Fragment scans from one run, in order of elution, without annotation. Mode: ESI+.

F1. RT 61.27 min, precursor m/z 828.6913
785.6675/100%, 666.7778/80%, 687.7205/16%, 184.0198/8%, 705.7321/8%, 442.3885/8%, 629.6710/5%, 810.8043/4%, 786.3334/4%

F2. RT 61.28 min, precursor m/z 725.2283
364.2670/100%, 681.5526/57%, 666.5628/50%, 365.2623/44%, 707.5778/35%, 361.2903/33%, 627.6603/33%, 682.6180/28%, 362.3539/19%, 706.6118/18%, 601.6284/17%, 600.5625/16%, 579.7151/12%, 386.3174/7%, 665.9381/6%, 266.2607/6%, 708.5213/5%, 669.6070/5%, 459.3163/5%, 605.7260/4%, 584.5992/4%, 542.5015/4%, 578.7463/4%, 689.8759/4%, 163.9489/3%, 269.2614/3%

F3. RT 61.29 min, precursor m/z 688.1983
343.0162/100%, 357.0683/100%, 431.0875/98%, 361.0268/90%, 433.0860/76%, 432.0875/63%, 221.0847/46%, 356.0708/44%, 344.0162/43%, 358.0690/43%, 359.0617/42%, 342.0189/41%, 223.0808/39%, 360.0295/37%, 362.0274/37%, 355.0706/37%, 341.0180/36%, 430.0906/33%, 149.0451/33%, 345.0137/32%, 363.0241/31%, 225.0438/26%, 222.0856/24%, 227.0400/20%, 429.0894/20%, 239.0956/15%, 283.0487/14%, 151.0419/14%

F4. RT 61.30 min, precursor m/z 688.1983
431.1267/100%, 433.1161/73%, 432.1116/61%, 430.1563/30%, 343.0369/19%, 357.1017/18%, 429.1263/17%, 358.1098/10%, 359.0704/10%, 344.0411/9%, 342.1049/9%, 341.0578/8%, 356.1142/8%, 345.0512/8%, 355.0925/6%, 361.0412/4%

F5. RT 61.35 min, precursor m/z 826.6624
184.0387/100%, 184.9675/13%, 725.6672/8%, 767.6648/5%, 222.0186/5%, 783.6027/4%, 627.6523/4%, 186.0044/4%

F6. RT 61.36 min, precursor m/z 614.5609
579.6223/100%, 597.6250/65%, 314.2980/35%, 340.2985/30%, 315.2939/22%, 341.4099/21%, 313.2920/18%, 596.7667/17%, 339.3283/13%, 595.7808/13%, 578.7271/4%

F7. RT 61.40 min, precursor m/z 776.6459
184.0101/100%, 184.9937/20%, 652.6962/14%, 635.6868/4%, 185.9967/3%

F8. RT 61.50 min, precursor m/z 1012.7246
1012.7293/100%, 850.6758/13%, 851.6797/6%

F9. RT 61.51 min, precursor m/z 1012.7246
850.8087/100%, 851.7759/31%

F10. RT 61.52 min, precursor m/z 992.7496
974.9470/100%, 975.9418/64%, 650.7518/39%, 810.8384/38%, 932.8035/33%, 649.7222/33%, 958.0258/31%, 659.7362/26%, 669.1634/25%, 933.7704/21%, 799.0079/19%, 609.5184/14%, 808.6741/14%, 916.7047/13%, 800.9883/12%, 385.3865/12%, 818.7074/12%, 842.7050/11%, 479.3741/11%, 606.5783/11%, 410.3298/11%, 682.4842/10%, 645.6293/10%, 627.5792/9%, 864.8087/9%, 830.8481/9%, 463.3264/9%, 594.7872/9%

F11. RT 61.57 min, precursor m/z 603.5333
603.5301/100%, 95.0855/64%, 109.1012/45%, 135.1171/44%, 265.2533/43%, 121.1014/39%, 97.1011/36%, 149.1328/25%, 247.2426/21%, 123.1170/19%, 111.1169/18%, 107.0856/14%, 93.0698/13%, 163.1485/11%, 165.1641/9%, 151.1485/8%, 137.1327/8%, 264.2690/8%, 177.1642/5%, 139.1122/5%, 111.0805/4%, 153.1278/4%, 191.1796/4%, 125.1326/4%, 529.4977/4%, 99.0805/4%, 339.2905/3%, 97.0647/3%

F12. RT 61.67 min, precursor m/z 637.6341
579.6658/100%, 619.6798/62%, 581.4084/16%, 454.4539/8%, 353.4004/8%, 578.4370/8%, 620.7946/4%, 607.8109/4%, 413.3662/4%

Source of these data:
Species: Homo sapiens
Instrument: LTQ Orbitrap Velos
Treatment: icMERS-CoV infection
Material: Calu-3 2B4 cells
Time: 7 hours
Method: lipidomics, positive mode
Project: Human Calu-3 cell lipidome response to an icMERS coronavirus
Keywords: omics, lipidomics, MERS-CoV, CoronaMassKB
